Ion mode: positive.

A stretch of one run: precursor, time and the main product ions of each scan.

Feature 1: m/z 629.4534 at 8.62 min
  peak_mz       int
===================
  627.807        14
  627.477       100
  626.931        15
  626.469        40
  626.407        42
  611.472        14
  609.415        15
  430.273        13
  421.380        15
  409.341        13
  347.269        14
  345.201        17
  301.196        13
  289.236        16
  272.199        23
  261.138        18
  253.105        12
  243.174        14
  235.170        12
  227.202        47
  214.177        15
  185.132        22
  173.155        23
  153.103        15
  131.068        16
  115.114        22
   97.066        13
   83.085        14

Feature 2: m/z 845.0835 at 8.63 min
  peak_mz       int
===================
  845.078       100
  843.574        46
  843.113         5
  843.053        10
  842.607        17
  842.095         9
  841.563        17
  841.522        16
  841.056         4
  823.571         6
  817.464         4
  795.842         5
  778.153         5
  759.011         7
  758.500         5
  758.044         5
  755.489         5
  702.955         4
  617.430         4
  557.358         5
  415.353         5
  311.292         5
  310.290         7
  309.281        10
  283.267         6
  209.152         5
  175.103         7
  133.086         5

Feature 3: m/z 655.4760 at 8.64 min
  peak_mz       int
===================
  655.476       100
  653.547         1
  653.482         2
  653.329         1
  652.931         1
  652.503         1
  652.439         2
  651.915         1
  577.422         1
  455.305         1
  323.193         1
  311.294         1
  309.277         1
  280.116         1
  245.159         1
  136.065         1
  133.101         1

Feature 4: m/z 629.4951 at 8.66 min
  peak_mz       int
===================
  629.496       100
  627.917         2
  627.482        14
  627.380         2
  626.471         3
  617.837         2
  609.588         2
  584.817         2
  559.343         2
  474.794         3
  445.302         2
  411.357         3
  371.227         2
  349.271         2
  331.164         3
  310.238         2
  309.287         2
  282.054         2
  227.197         5
  202.185         2
  190.170         2
  189.131         2
  173.153         2
  171.132         2
  131.066         2
  125.086         2
  117.093         3
   81.030         2

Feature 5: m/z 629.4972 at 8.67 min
  peak_mz       int
===================
  629.497       100
  627.903         2
  627.480        18
  627.302         2
  627.106         2
  626.433         3
  609.448         2
  511.346         2
  462.271         2
  447.288         2
  444.335         2
  439.268         3
  437.383         3
  369.216         2
  315.203         2
  311.291         3
  309.266         2
  301.220         2
  283.254         2
  268.135         2
  247.006         2
  227.199         4
  227.179         2
  217.159         2
  215.133         2
  185.138         2
  115.108         2
   95.084         2

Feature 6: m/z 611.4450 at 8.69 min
  peak_mz       int
===================
  611.453       100
  609.463         7
  609.412         8
  609.286        11
  608.535         7
  562.349         7
  556.693         7
  423.363         8
  417.276         6
  409.199         6
  314.316         6
  312.290         8
  299.304         6
  297.211         6
  279.183         7
  229.244         6
  227.177         6
  226.168         5
  191.116         6
  184.210        10
  179.071         6
  168.113         6
  149.134         6
  137.098         7
  123.041         6
  121.101         9
  113.125         8
   85.107         6

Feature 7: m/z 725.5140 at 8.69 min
  peak_mz       int
===================
  725.518       100
  723.986         9
  723.548        11
  723.476        28
  722.959        14
  722.734         4
  722.497        19
  722.386         4
  721.993         5
  721.953         5
  721.504         5
  714.982         4
  651.439         4
  640.446         4
  636.461         4
  585.368         4
  486.355         4
  450.406         4
  311.291         5
  309.276        14
  292.190         4
  259.831         4
  255.150         6
  143.082         4
  133.085         8
  124.084         5
  123.075         4
  115.074         5

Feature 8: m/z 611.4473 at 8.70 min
  peak_mz       int
===================
  611.449       100
  609.478        10
  609.434         8
  609.379         6
  608.736         3
  608.460         7
  608.423         5
  593.403         4
  533.209         4
  443.108         3
  409.335         3
  407.380         4
  354.198         3
  302.200         3
  299.297         5
  279.063         4
  275.093         4
  266.933         4
  242.254         4
  242.107         4
  184.213         3
  183.209         5
  176.135         3
  175.129         5
  166.059         4
  137.058         3
  121.094         4
   85.096         3

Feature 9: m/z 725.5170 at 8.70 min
  peak_mz       int
===================
  725.515       100
  723.982        15
  723.537        14
  723.472        25
  723.380         4
  722.979        18
  722.775         5
  722.547         8
  722.472        23
  721.956         6
  662.448         5
  639.421         5
  561.414         5
  423.377         5
  401.286         6
  327.234         5
  325.277         5
  321.258         5
  311.299         6
  309.281         6
  307.117         5
  251.234         6
  182.788         5
  177.110         4
  133.085        14
  117.091         9
  111.080         5
  107.050         5

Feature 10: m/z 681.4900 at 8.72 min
  peak_mz       int
===================
  681.492       100
  679.948        14
  679.450        46
  678.944         9
  678.726         8
  678.460        12
  650.948         7
  568.389         8
  503.317         6
  498.437         6
  412.369         6
  410.269         6
  401.290         7
  382.096         6
  357.264         6
  323.238         6
  311.293        14
  311.229         8
  309.280        21
  288.218         6
  261.217        12
  261.180         6
  253.845         6
  175.106         5
  146.105         7
  135.111         6
  133.087         7
   85.103         6

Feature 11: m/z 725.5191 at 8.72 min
  peak_mz       int
===================
  725.517       100
  723.975        18
  723.480        48
  722.966         7
  722.515         6
  722.459         9
  713.602         6
  702.451         5
  685.478         6
  657.149         5
  592.325         5
  560.396         4
  471.293         6
  459.266         4
  441.309         6
  374.154         5
  322.250         5
  311.291         7
  309.275        13
  283.257        15
  236.209         4
  233.170         4
  206.109         4
  117.090         4
  114.947         5
  109.065         4
  106.075         5
   92.048         5

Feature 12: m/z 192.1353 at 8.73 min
  peak_mz       int
===================
  192.138       100
  151.103         2
  146.988         2
  138.100         4
  136.084         4
  120.056         3
  119.050        39

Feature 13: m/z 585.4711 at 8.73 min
  peak_mz       int
===================
  585.468       100
  583.458        14
  583.405         7
  583.281         4
  582.479         4
  582.444         5
  558.025         7
  548.483         3
  454.853         3
  454.782         3
  423.359         5
  414.177         4
  413.395         5
  411.371         5
  410.265         4
  409.766         4
  388.149         3
  387.215         3
  385.240         4
  338.287         3
  337.363         3
  265.161         3
  222.229         3
  209.137         3
  140.105         3
  135.071         4
  133.086         3
  123.112         3

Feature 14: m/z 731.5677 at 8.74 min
  peak_mz       int
===================
  731.564       100
  729.602         9
  729.536        37
  729.419         7
  729.278         8
  728.516         6
  727.995        17
  727.501        10
  674.407         7
  633.412         9
  630.338         7
  444.955         6
  419.357         8
  407.368         7
  402.274         8
  323.259         7
  309.284         9
  304.694         9
  275.215         6
  251.203         7
  231.141         6
  230.160         8
  227.239         6
  225.083         7
  187.131         7
  137.067         8
  133.086         6
  121.066         6

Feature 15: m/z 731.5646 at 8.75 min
  peak_mz       int
===================
  731.565       100
  729.947         4
  729.540        11
  729.442         4
  728.972         3
  728.534         9
  727.974         4
  727.521         4
  650.338         3
  621.384         3
  608.372         3
  509.471         3
  443.332         5
  399.316         3
  367.370         3
  344.177         3
  311.296        10
  309.274        11
  283.263         5
  217.126         3
  206.109         3
  171.114         3
  159.107         3
  151.106         3
  139.100         3
  137.099         4
  131.071         3
  107.071         4

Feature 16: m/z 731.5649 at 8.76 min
  peak_mz       int
===================
  731.567       100
  729.988         5
  729.610         5
  729.542        21
  729.499         8
  728.771         3
  728.516         7
  728.456         8
  670.439         3
  560.904         3
  517.372         3
  367.213         4
  356.230         3
  324.201         2
  311.297         2
  310.271         2
  309.280         6
  306.246         2
  297.251         3
  284.272         2
  215.128         4
  157.102         2
  153.091         3
  153.055         3
  125.096         4
  117.083         3
  108.083         3
   97.095         3

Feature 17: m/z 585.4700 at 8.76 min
  peak_mz       int
===================
  585.470       100
  583.463        20
  583.359         2
  583.268         3
  583.189         2
  582.434         7
  581.441         3
  558.009         8
  539.071         2
  505.324         2
  494.004         4
  411.361         6
  407.294         3
  396.372         4
  371.259         3
  317.294         3
  302.209         3
  273.167         3
  231.058         2
  223.090         2
  196.131         2
  189.112         2
  186.122         3
  166.134         3
  159.117         2
   95.085         3
   91.055         2
   81.030         3

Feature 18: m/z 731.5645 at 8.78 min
  peak_mz       int
===================
  731.563       100
  729.536        17
  729.449        10
  728.508         6
  728.449         5
  724.997         2
  708.792         3
  695.478         2
  637.403         3
  585.306         2
  401.227         4
  396.930         2
  339.332         2
  315.275         2
  311.294         5
  311.220         2
  309.271         6
  309.182         2
  302.071         3
  283.272         3
  278.233         3
  262.704         3
  262.107         2
  228.207         2
  227.199        13
  223.173         2
  201.118         2
  123.116         3

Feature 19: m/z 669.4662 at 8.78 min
  peak_mz       int
===================
  669.465       100
  667.939        14
  667.503        12
  667.428        10
  666.954         6
  666.624         5
  666.510         7
  666.456         6
  666.138         5
  665.501         5
  639.915         7
  478.465         6
  417.223         5
  405.241         5
  367.347         6
  327.213         5
  309.276         7
  301.215         9
  300.297         7
  249.104         4
  214.154         6
  181.074         5
  177.123         5
  173.170         5
  166.086         5
  144.103         6
  117.085         6
  115.108         5

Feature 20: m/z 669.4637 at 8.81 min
  peak_mz       int
===================
  669.465       100
  667.934         9
  667.481        21
  666.426         8
  665.946         8
  662.452         8
  471.408         7
  456.365         6
  451.856         6
  437.307         8
  433.254         7
  417.239         7
  300.292         6
  243.174         7
  237.107         8
  215.124        12
  211.093        11
  205.199         8
  205.120         7
  204.182         6
  203.178         6
  184.072        17
  180.161         7
  173.155        10
  137.008         6
  125.093         6
  117.092         9
   89.060         6

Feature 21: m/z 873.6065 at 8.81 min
  peak_mz       int
===================
  873.602       100
  872.075         4
  871.612        28
  871.072         7
  870.632        11
  870.572        30
  870.074        33
  869.576        35
  839.614         3
  820.176         3
  791.518         4
  790.510         3
  788.523         5
  757.982         4
  708.564         3
  613.368         4
  389.764         3
  378.249         3
  311.288         4
  309.281         5
  307.264         3
  291.214         4
  282.154         3
  177.099         4
  175.130         4
  133.104         3
  123.078         3
   99.080         4

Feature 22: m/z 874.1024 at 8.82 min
  peak_mz       int
===================
  874.102       100
  872.598        49
  871.699         6
  871.608        40
  871.511         9
  871.075        21
  870.595        11
  870.550         8
  870.080        20
  811.890         6
  794.521         7
  790.518        16
  772.528         7
  727.432         9
  709.935         6
  644.848         6
  602.316         6
  537.343         6
  369.218        10
  363.168         6
  310.284         7
  309.284         7
  307.270         9
  303.177         8
  215.126         8
  175.130         8
  135.115         6
   89.061        10

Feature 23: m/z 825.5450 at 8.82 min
  peak_mz       int
===================
  825.542       100
  824.028        11
  823.553        38
  823.382         7
  823.029        12
  822.557        16
  822.038        20
  821.600        24
  821.543        13
  768.006         8
  741.488        13
  675.440         7
  602.426         8
  375.233        11
  341.247         7
  323.260         7
  311.295        11
  309.280        48
  307.259        19
  294.192        15
  283.260         9
  255.227         7
  189.111        15
  186.138         8
  172.110        10
  141.071         8
  137.135         7
   95.096         7

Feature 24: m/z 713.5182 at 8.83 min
  peak_mz       int
===================
  713.518       100
  711.964         1
  711.511         1
  711.440         1
  711.360         1
  710.967         2
  710.555         1
  710.477         1
  709.964         1
  709.478         1
  709.435         1
  673.741         1
  513.332         2
  504.323         1
  475.269         1
  454.266         1
  431.228         1
  311.290         1
  309.287         3
  283.262         2
  277.215         1
  263.151         1
  255.164         1
  224.168         1
  187.141         1
  166.129         1
  142.120         1
  116.067         1

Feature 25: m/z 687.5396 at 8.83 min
  peak_mz       int
===================
  687.536       100
  685.954         2
  685.822         2
  685.524        25
  685.447         6
  684.525         2
  684.474         5
  627.416         2
  585.298         2
  570.396         2
  568.368         2
  520.226         3
  517.418         2
  453.445         2
  438.292         2
  429.259         2
  425.330         3
  311.295         2
  309.263         2
  308.253         2
  301.722         2
  283.261         3
  228.202         3
  227.201         6
  199.147         4
  189.163         2
  133.080         3
   99.077         2

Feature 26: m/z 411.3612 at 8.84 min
  peak_mz       int
===================
  411.364       100
  409.465         6
  409.350         7
  409.320         4
  396.367         4
  395.373         5
  393.360         7
  354.188         4
  276.292         5
  266.910         4
  256.803         4
  249.142         4
  248.025         9
  223.129         4
  205.158         5
  161.095         7
  157.107         9
  152.137         4
  150.128         5
  146.960         5
  142.072         6
  135.116         8
  131.083         5
  114.048         6
  109.099         9
   96.048         6
   95.085         5
   77.004         4

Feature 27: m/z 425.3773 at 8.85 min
  peak_mz       int
===================
  425.379       100
  423.249        15
  408.366        14
  407.367        49
  343.804         7
  297.176         7
  272.201         7
  245.226        10
  221.193         7
  219.212         9
  217.201        14
  207.174         9
  205.194        38
  203.178        21
  195.173         6
  191.178        25
  190.164         6
  189.164        20
  182.089         7
  175.150        11
  161.136        17
  145.101        20
  121.100        16
  119.084        17
  109.096        12
  107.087         7
  105.070         9
   81.069        12

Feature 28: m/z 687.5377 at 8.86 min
  peak_mz       int
===================
  687.536       100
  685.758         1
  685.521        23
  685.426         2
  684.943         2
  684.502         2
  684.462         2
  683.975         3
  672.344         1
  653.319         1
  612.491         1
  600.890         1
  521.417         1
  499.946         1
  471.218         1
  329.749         1
  319.065         1
  310.198         1
  309.278         4
  283.303         1
  227.200         4
  189.114         1
  181.143         1
  135.119         1
  133.085         1
  123.080         1
  108.087         1
  101.097         1

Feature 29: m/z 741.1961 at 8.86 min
  peak_mz       int
===================
  739.592        20
  739.533        22
  739.476        19
  738.494        60
  737.991        71
  737.495       100
  725.569        22
  724.580        59
  563.522        25
  562.516        42
  503.113        15
  430.092        17
  429.090        39
  360.028        23
  359.025        41
  355.064        24
  344.972        18
  341.017        17
  327.965        17
  326.968        17
  309.279        33
  300.054        21
  299.061        77
  283.266        14
  281.047        23
  262.254        91
  239.097        18
  149.044        22

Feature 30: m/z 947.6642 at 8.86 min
  peak_mz       int
===================
  947.665       100
  945.645         5
  945.134         2
  944.635         4
  944.399         2
  944.125         3
  943.690         4
  926.176         2
  917.624         2
  874.522         2
  869.585         4
  867.562         3
  781.532         3
  737.363         2
  645.517         2
  556.328         2
  409.164         2
  311.125         2
  309.268         3
  308.269         2
  301.217         2
  269.142         2
  227.200         2
  215.134         3
  207.099         2
  178.111         2
  113.060         2
   85.105         3

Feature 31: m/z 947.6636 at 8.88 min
  peak_mz       int
===================
  947.663       100
  946.111         2
  945.649         9
  945.145         2
  944.686         2
  944.638         3
  943.634         2
  943.555         3
  941.098         4
  903.567         2
  897.094         2
  868.553         4
  861.365         2
  831.615         2
  830.154         2
  769.001         2
  747.486         2
  719.418         2
  682.493         2
  610.365         2
  587.524         2
  309.281         4
  305.233         2
  259.152         2
  215.134         3
  199.138         3
  165.161         2
   82.073         2

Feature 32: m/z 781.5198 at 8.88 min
  peak_mz       int
===================
  781.518       100
  780.015         6
  779.537        14
  779.114         3
  779.050         4
  779.001         5
  778.581         6
  778.520         6
  778.007         5
  777.583         8
  777.505         5
  568.871         3
  568.369         5
  481.233         3
  324.195         3
  323.254         3
  310.281         9
  309.277        17
  308.267         6
  307.262         8
  302.200         3
  283.268         6
  227.129         3
  204.143         3
  177.110         5
  172.137         3
  123.124         4
   89.057         5

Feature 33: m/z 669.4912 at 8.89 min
  peak_mz       int
===================
  669.492       100
  667.961         2
  667.530         4
  667.452         3
  667.406         4
  667.332         1
  666.518         2
  666.462         3
  416.216         1
  410.434         1
  394.216         1
  337.165         1
  311.303         2
  310.275         2
  309.274         2
  308.263         2
  307.266         2
  300.301         1
  284.265         1
  283.258         3
  264.263         1
  242.258         4
  233.173         2
  195.122         1
  163.110         2
  133.026         1
  121.102         1
  101.098         2

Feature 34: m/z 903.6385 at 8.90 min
  peak_mz       int
===================
  903.638       100
  902.132         2
  902.087         3
  901.603         5
  901.090         3
  900.656         3
  900.577         2
  900.235         1
  900.085         2
  899.664         4
  878.035         1
  838.072         1
  824.030         1
  816.035         1
  746.458         1
  703.454         1
  675.430         2
  634.437         1
  579.569         1
  472.796         1
  323.255         1
  311.290         2
  309.279         2
  307.268         2
  255.230         1
  216.127         1
  189.101         1
  179.111         1

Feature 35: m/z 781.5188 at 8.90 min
  peak_mz       int
===================
  781.515       100
  779.809         6
  779.564        12
  779.515        11
  779.014         9
  778.536         6
  778.499         6
  778.153         5
  778.027         7
  777.585         6
  777.512        11
  761.538         5
  760.295         5
  698.985         5
  693.969         5
  611.060         5
  559.425         5
  507.355         6
  416.993         5
  413.291         5
  365.310         5
  310.283         7
  309.279        54
  307.265        11
  169.082         5
  117.090         5
   95.085         6
   85.051         5

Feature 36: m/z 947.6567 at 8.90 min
  peak_mz       int
===================
  947.664       100
  946.115         4
  945.992         2
  945.727         4
  945.657        17
  945.582         6
  945.095         3
  944.720         6
  944.689         5
  944.147         4
  943.708         5
  943.624         6
  940.067         3
  865.558         3
  861.547         3
  818.248         3
  787.004         3
  782.001         3
  720.837         3
  691.938         3
  544.946         3
  460.259         2
  365.242         2
  311.293         4
  309.279         4
  283.264         3
  191.176         4
  173.082         3

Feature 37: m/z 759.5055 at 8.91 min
  peak_mz       int
===================
  759.506       100
  757.969         5
  757.541        22
  756.515        11
  756.003         4
  755.538         7
  755.491         3
  741.167         4
  693.578         3
  671.945         3
  628.908         4
  522.378         4
  453.272         3
  443.262         3
  315.233         4
  310.285         5
  309.271        19
  308.260         3
  307.271         4
  307.158         5
  303.202         4
  253.114         4
  213.165         3
  181.092         3
  108.083         4
   89.058         5
   85.064         4
   83.087         3

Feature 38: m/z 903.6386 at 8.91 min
  peak_mz       int
===================
  903.639       100
  902.098         2
  901.976         1
  901.659         2
  901.585         3
  901.094         1
  900.671         1
  900.613         1
  900.564         2
  900.365         1
  900.310         1
  899.672         3
  899.607         2
  899.456         1
  825.538         2
  825.032         1
  823.048         1
  790.535         1
  782.020         1
  751.512         1
  737.991         1
  704.526         1
  466.654         1
  311.293         2
  310.276         1
  309.278         3
  307.261         1
  255.232         1

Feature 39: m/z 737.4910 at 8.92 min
  peak_mz       int
===================
  737.492       100
  735.979         9
  735.544        16
  735.496        15
  735.001         6
  734.567         5
  734.520        10
  733.533         6
  717.494         7
  656.453         5
  602.296         5
  452.355         5
  429.778         5
  411.356         6
  332.226        10
  324.264         8
  313.703         5
  310.284        11
  309.278        28
  308.274         8
  307.264        23
  283.257         5
  275.152         5
  265.258         8
  195.148         5
  166.081         5
  145.863        10
  117.096        10

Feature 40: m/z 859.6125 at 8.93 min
  peak_mz       int
===================
  859.611       100
  858.083         2
  857.609         2
  857.570         3
  857.018         1
  856.650         1
  856.544         1
  856.393         1
  855.656         1
  855.618         1
  855.552         1
  855.523         1
  829.047         1
  782.510         1
  781.515         2
  780.512         2
  737.509         1
  659.482         1
  631.403         1
  389.265         1
  325.277         1
  323.258         1
  312.221         1
  309.283         1
  273.188         1
  227.204         1
  215.144         1
   99.079         1

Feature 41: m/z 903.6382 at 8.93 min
  peak_mz       int
===================
  903.635       100
  902.081         1
  901.625         4
  900.683         2
  900.574         2
  892.018         1
  853.575         1
  845.167         1
  826.046         2
  818.532         1
  818.430         1
  787.007         1
  760.983         1
  685.316         1
  675.426         2
  645.440         1
  631.366         1
  617.301         1
  411.346         1
  389.341         1
  337.237         1
  323.272         1
  321.235         1
  313.199         1
  309.276         1
  283.260         2
  252.167         1
  187.093         1

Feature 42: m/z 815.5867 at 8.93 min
  peak_mz       int
===================
  815.583       100
  814.027         4
  813.636         3
  813.559         3
  813.511         6
  813.035         2
  812.515         4
  812.025         2
  811.617         3
  811.534         3
  787.624         2
  785.540         2
  774.665         2
  759.545         2
  758.481         3
  645.436         2
  587.408         2
  472.263         2
  325.281         2
  323.255         4
  321.208         2
  311.297         5
  309.281         3
  307.262         3
  184.138         2
  154.070         2
   91.077         2
   81.068         2

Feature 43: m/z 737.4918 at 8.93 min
  peak_mz       int
===================
  737.496       100
  735.790         3
  735.575         5
  735.521         8
  735.480        13
  735.003         9
  734.526         3
  734.464         3
  733.985         4
  733.503         3
  725.993         3
  724.563         4
  452.364         3
  367.359         4
  353.237         4
  324.260         3
  323.262         6
  311.298         5
  310.294         4
  309.280        26
  307.259         7
  283.273         6
  277.213         4
  265.258         3
  263.243         3
  262.254         5
  188.133         5
  143.072         3

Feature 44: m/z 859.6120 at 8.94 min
  peak_mz       int
===================
  859.611       100
  858.063         1
  857.648         1
  857.578         2
  857.065         1
  856.670         1
  856.559         1
  856.060         2
  855.653         1
  855.573         1
  843.734         1
  796.182         1
  781.526         1
  781.008         1
  780.495         1
  779.510         1
  778.276         1
  746.213         1
  659.510         1
  659.433         1
  631.409         1
  309.276         2
  305.239         1
  233.173         1
  199.132         1
  177.113         1
  175.149         1
  117.088         1

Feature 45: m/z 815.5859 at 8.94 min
  peak_mz       int
===================
  815.586       100
  814.034         1
  813.608         1
  813.531         3
  813.420         1
  813.044         1
  812.632         1
  812.531         2
  812.048         1
  811.645         1
  811.502         3
  774.936         1
  761.831         1
  751.111         1
  615.414         1
  606.402         1
  559.354         1
  512.458         1
  415.487         1
  323.263         1
  311.294         1
  309.278         2
  307.267         1
  286.215         1
  257.215         1
  199.135         1
  191.140         1
  133.082         2

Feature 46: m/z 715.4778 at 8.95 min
  peak_mz       int
===================
  715.479       100
  713.951         7
  713.719         4
  713.539        24
  713.501        15
  712.546         5
  712.486         6
  711.516         8
  711.440         4
  639.410         3
  456.816         4
  401.219         4
  323.256         5
  311.290         4
  310.272         6
  309.280        27
  308.264         7
  307.262        17
  301.298         4
  283.264         4
  265.246         4
  215.168         5
  211.081         4
  170.055         3
  153.092         5
  103.070         4
   89.058         4
   83.090         4

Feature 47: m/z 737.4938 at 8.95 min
  peak_mz       int
===================
  737.490       100
  735.982         8
  735.491         9
  734.377         4
  734.019         4
  733.509         7
  723.120         4
  629.452         3
  603.523         3
  562.526         6
  553.192         3
  367.361         4
  323.273         4
  309.279        18
  307.262         7
  283.266         3
  280.162         3
  262.256         7
  259.130         3
  247.138         3
  218.111         3
  197.167         3
  195.138         3
  175.138         5
  167.053         3
  135.106         3
  115.072         5
   87.043         3

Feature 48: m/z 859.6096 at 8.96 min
  peak_mz       int
===================
  859.611       100
  857.883         1
  857.633         2
  857.594         1
  857.267         1
  857.045         1
  856.674         1
  856.607         1
  855.656         1
  782.022         1
  781.512         1
  781.025         1
  780.512         1
  779.545         1
  775.999         1
  737.499         1
  659.433         1
  499.236         1
  497.322         1
  346.000         1
  310.287         1
  309.276         2
  293.211         1
  284.809         1
  283.262         1
  256.231         1
  165.086         1
  133.083         1

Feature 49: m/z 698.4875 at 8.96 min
  peak_mz       int
===================
  698.485       100
  696.916         4
  696.510         9
  696.476         7
  695.990         9
  695.540        10
  695.478         9
  695.405         5
  694.966        12
  693.345         4
  690.486         4
  687.499         3
  549.816         4
  540.743         4
  401.284         4
  375.216         3
  321.225         3
  310.280        14
  309.280         9
  307.265        21
  272.702         4
  264.243         4
  261.117         4
  190.898         3
  187.147         4
  153.128         5
  145.068         4
   81.033         4

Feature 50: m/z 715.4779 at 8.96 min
  peak_mz       int
===================
  715.481       100
  713.964         7
  713.546         7
  713.515         8
  713.437         9
  712.532        10
  712.490         5
  711.992         4
  711.538         5
  706.437         4
  695.969         4
  692.475         4
  655.927         4
  547.387         5
  533.360         4
  378.033         4
  324.275         5
  311.289         4
  310.285        11
  309.277        41
  308.268         4
  307.260        17
  283.263         4
  283.200         4
  279.227         4
  276.168         4
  247.195         5
  101.060         4

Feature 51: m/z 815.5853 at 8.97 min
  peak_mz       int
===================
  815.586       100
  814.021         1
  813.576         1
  813.517         1
  812.540         1
  812.043         1
  811.635         1
  811.578         1
  811.542         1
  811.487         1
  737.483         1
  615.411         1
  587.369         1
  310.282         1
  309.279         2
  307.272         1
  283.266         1
  261.220         1
  227.150         1
  215.133         1
  199.129         1
